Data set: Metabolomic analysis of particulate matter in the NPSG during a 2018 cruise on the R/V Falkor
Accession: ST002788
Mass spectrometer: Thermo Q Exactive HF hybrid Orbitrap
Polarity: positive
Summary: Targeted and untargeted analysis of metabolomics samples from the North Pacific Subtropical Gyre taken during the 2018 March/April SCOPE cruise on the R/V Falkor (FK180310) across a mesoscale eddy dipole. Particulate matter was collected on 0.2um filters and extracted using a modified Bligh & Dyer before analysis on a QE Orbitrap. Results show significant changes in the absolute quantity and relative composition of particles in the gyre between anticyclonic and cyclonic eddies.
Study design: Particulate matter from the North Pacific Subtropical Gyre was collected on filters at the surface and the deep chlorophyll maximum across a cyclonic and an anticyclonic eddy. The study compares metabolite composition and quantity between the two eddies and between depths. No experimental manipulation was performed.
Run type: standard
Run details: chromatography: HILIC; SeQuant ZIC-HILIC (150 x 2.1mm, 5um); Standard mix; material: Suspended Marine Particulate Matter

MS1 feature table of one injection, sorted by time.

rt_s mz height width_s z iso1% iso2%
474 310.186 4.9e4 39 - - -
474 214.108 3.7e4 9 - - -
475 251.128 5.2e4 45 - - -
475 126.078 4.6e4 14 - - -
475 198.009 4.2e4 13 - - -
475 164.107 4.0e4 4 - - -
475 138.099 3.8e4 9 - - -
476 191.107 4.9e4 27 - - -
476 157.122 4.2e4 6 - - -
477 95.546 6.5e4 51 - - -
477 122.968 6.2e4 14 - - -
477 392.287 4.8e4 17 - - -
477 115.095 3.5e4 6 - - -
478 139.988 5.4e4 15 - - -
478 318.155 4.9e4 16 - - -
478 410.238 4.4e4 12 - - -
478 147.080 4.2e4 13 - - -
478 142.123 3.9e4 15 - - -
478 136.087 3.7e4 9 - - -
478 414.981 3.6e4 10 - - -
479 207.018 4.3e4 7 - - -
480 214.144 3.8e4 6 - - -
481 95.049 8.9e4 7 - - -
481 224.128 5.0e4 45 - - -
481 232.191 4.8e4 15 - - -
481 338.181 4.4e4 9 - - -
481 96.089 4.0e4 10 - - -
482 199.181 5.3e4 37 - - -
482 221.117 5.3e4 24 - - -
482 406.243 4.8e4 14 - - -
482 244.191 4.1e4 12 - - -
483 297.170 5.0e4 12 - - -
483 135.067 3.3e4 5 - - -
484 121.958 3.6e4 7 - - -
484 127.050 3.6e4 8 - - -
484 360.201 5.8e4 25 - - -
484 316.175 4.5e4 15 - - -
484 308.990 3.8e4 10 - - -
484 192.102 3.8e4 15 - - -
484 190.956 3.8e4 8 - - -
485 148.087 3.4e4 9 - - -
486 294.191 5.2e4 36 - - -
486 196.133 4.5e4 10 - - -
487 199.006 5.1e4 14 - - -
487 96.045 4.5e4 25 - - -
488 130.050 4.8e4 44 - - -
488 83.086 4.5e4 10 - - -
488 73.065 4.3e4 40 - - -
489 132.066 4.9e4 14 - - -
489 376.196 4.6e4 17 - - -
489 135.102 4.0e4 5 - - -
490 244.118 6.1e4 42 - - -
490 224.037 4.7e4 13 - - -
491 427.104 5.4e4 11 - - -
492 127.050 8.7e4 5 - - -
492 130.967 8.1e4 6 - - -
492 160.097 8.0e4 134 - - -
492 225.148 7.2e4 70 - - -
492 309.041 7.2e4 29 - - -
492 151.098 7.1e4 22 - - -
492 153.077 6.5e4 32 - - -
492 327.180 6.2e4 7 - - -
492 311.185 6.2e4 82 - - -
492 112.040 6.0e4 64 - - -
492 114.055 6.0e4 112 - - -
492 138.103 5.9e4 28 - - -
492 84.056 5.7e4 125 - - -
492 242.139 5.6e4 24 - - -
492 210.112 5.0e4 46 - - -
492 147.113 4.8e4 5 - - -
492 227.284 4.7e4 6 - - -
493 117.068 6.7e4 5 - - -
493 367.055 5.8e4 10 - - -
493 173.992 5.1e4 12 - - -
493 332.170 5.0e4 14 - - -
493 188.092 4.8e4 9 - - -
494 107.049 5.2e4 6 - - -
494 272.149 4.7e4 30 - - -
494 157.979 4.4e4 7 - - -
494 95.049 8.8e4 12 - - -
494 436.254 6.0e4 18 - - -
494 182.024 5.1e4 24 - - -
494 234.185 4.6e4 5 - - -
495 275.149 4.9e4 25 - - -
495 237.112 4.8e4 17 - - -
495 126.078 4.4e4 14 - - -
495 308.990 3.9e4 5 - - -
496 346.222 5.9e4 15 - - -
496 222.149 4.9e4 9 - - -
496 198.009 4.9e4 8 - - -
496 374.217 4.6e4 7 - - -
496 216.123 4.3e4 6 - - -
497 218.103 5.2e4 54 - - -
497 153.074 5.0e4 8 - - -
497 147.080 4.9e4 12 - - -
497 184.105 4.8e4 16 - - -
497 264.181 3.7e4 12 - - -
498 212.074 5.3e4 21 - - -
498 126.035 4.7e4 7 - - -
498 115.087 4.4e4 4 - - -
